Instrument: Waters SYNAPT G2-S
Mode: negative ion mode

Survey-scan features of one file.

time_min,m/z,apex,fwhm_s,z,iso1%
2.41,351.129,1.1e3,8,-,-
2.41,285.134,1.1e3,12,-,-
2.41,228.088,9.3e2,8,-,-
2.41,261.134,7.3e2,8,-,-
2.41,637.171,7.0e2,7,-,-
2.41,351.018,6.8e2,17,-,-
2.41,152.035,6.7e2,13,-,-
2.41,383.060,4.1e2,14,-,-
2.41,592.169,3.9e2,10,-,-
2.41,391.106,3.3e2,5,-,-
2.43,236.060,4.8e3,9,-,-
2.43,483.097,4.1e3,8,1,22
2.43,565.119,3.7e3,5,-,-
2.43,203.129,2.9e3,4,-,-
2.43,628.170,2.5e3,5,-,-
2.43,199.097,1.1e3,8,-,-
2.43,838.147,7.2e2,6,-,-
2.43,360.140,6.1e2,11,-,-
2.45,259.028,4.6e3,6,-,-
2.45,171.102,4.3e3,4,-,-
2.45,625.141,4.1e3,14,1,34
2.45,463.088,2.9e3,6,-,-
2.45,361.113,1.9e3,7,-,-
2.45,270.991,1.7e3,11,-,-
2.45,274.003,1.5e3,7,-,-
2.45,359.135,1.4e3,7,-,-
2.45,621.110,1.2e3,10,-,-
2.45,314.105,1.1e3,4,-,-
2.45,206.082,9.9e2,4,-,-
2.45,369.083,7.3e2,8,-,-
2.45,191.035,6.3e2,15,-,-
2.45,433.206,5.8e2,36,-,-
2.45,185.081,4.8e2,7,-,-
2.45,324.072,4.5e2,5,-,-
2.45,252.978,3.8e2,9,-,-
2.47,279.018,2.9e3,4,-,-
2.47,431.192,2.0e3,7,-,-
2.47,333.156,1.6e3,5,-,-
2.47,276.091,1.5e3,4,-,-
2.47,389.145,1.3e3,5,-,-
2.47,223.061,9.9e2,7,-,-
2.47,211.061,9.0e2,27,-,-
2.47,425.169,6.9e2,4,-,-
2.47,207.066,3.7e2,11,-,-
2.48,170.082,4.4e3,3,-,-
2.48,289.038,2.1e3,18,-,-
2.48,263.113,1.8e3,3,-,-
2.48,537.198,1.7e3,4,-,-
2.48,228.124,1.6e3,5,-,-
2.48,242.103,1.5e3,5,-,-
2.48,211.096,1.2e3,3,-,-
2.48,429.213,1.1e3,5,-,-
2.48,321.060,9.0e2,3,-,-
2.48,408.091,8.9e2,5,-,-
2.48,511.055,8.7e2,25,-,-
2.48,195.066,8.1e2,11,-,-
2.48,247.027,7.6e2,6,-,-
2.48,167.071,2.7e2,14,-,-
2.50,405.212,4.4e3,4,1,20
2.50,290.106,4.0e3,5,-,-
2.50,456.158,3.8e3,4,-,-
2.50,240.124,3.5e3,4,-,-
2.50,371.098,3.3e3,3,-,-
2.50,157.086,2.5e3,4,-,-
2.50,308.116,1.7e3,7,-,-
2.50,252.088,1.4e3,10,-,-
2.50,651.120,1.0e3,9,-,-
2.50,513.107,9.4e2,11,-,-
2.50,274.075,6.9e2,6,-,-
2.50,147.045,5.4e2,8,-,-
2.50,468.188,4.4e2,7,-,-
2.50,197.044,3.7e2,16,-,-
2.50,357.154,3.5e2,9,-,-
2.50,257.103,3.4e2,20,-,-
2.52,222.077,4.8e3,4,-,-
2.52,160.040,4.5e3,14,-,-
2.52,229.144,3.9e3,3,-,-
2.52,677.119,3.4e3,4,-,-
2.52,195.102,3.1e3,5,-,-
2.52,654.182,2.2e3,4,-,-
2.52,671.196,2.1e3,5,-,-
2.52,666.090,2.1e3,4,-,-
2.52,260.059,1.8e3,3,-,-
2.52,453.081,1.6e3,4,-,-
2.52,354.159,1.2e3,4,-,-
2.52,699.098,1.1e3,4,-,-
2.52,833.287,1.1e3,4,-,-
2.52,144.045,1.1e3,4,-,-
2.52,707.129,9.5e2,5,-,-
2.52,594.130,9.1e2,4,-,-
2.52,244.119,8.8e2,4,-,-
2.52,831.267,8.2e2,9,-,-
2.52,237.078,6.4e2,9,-,-
2.52,611.154,3.0e2,12,-,-
2.53,287.023,3.2e3,8,-,-
2.53,535.110,2.8e3,3,1,21
2.53,371.134,2.4e3,8,-,-
2.53,739.247,2.2e3,3,-,-
2.53,258.135,1.9e3,5,-,-
2.53,318.101,1.4e3,7,-,-
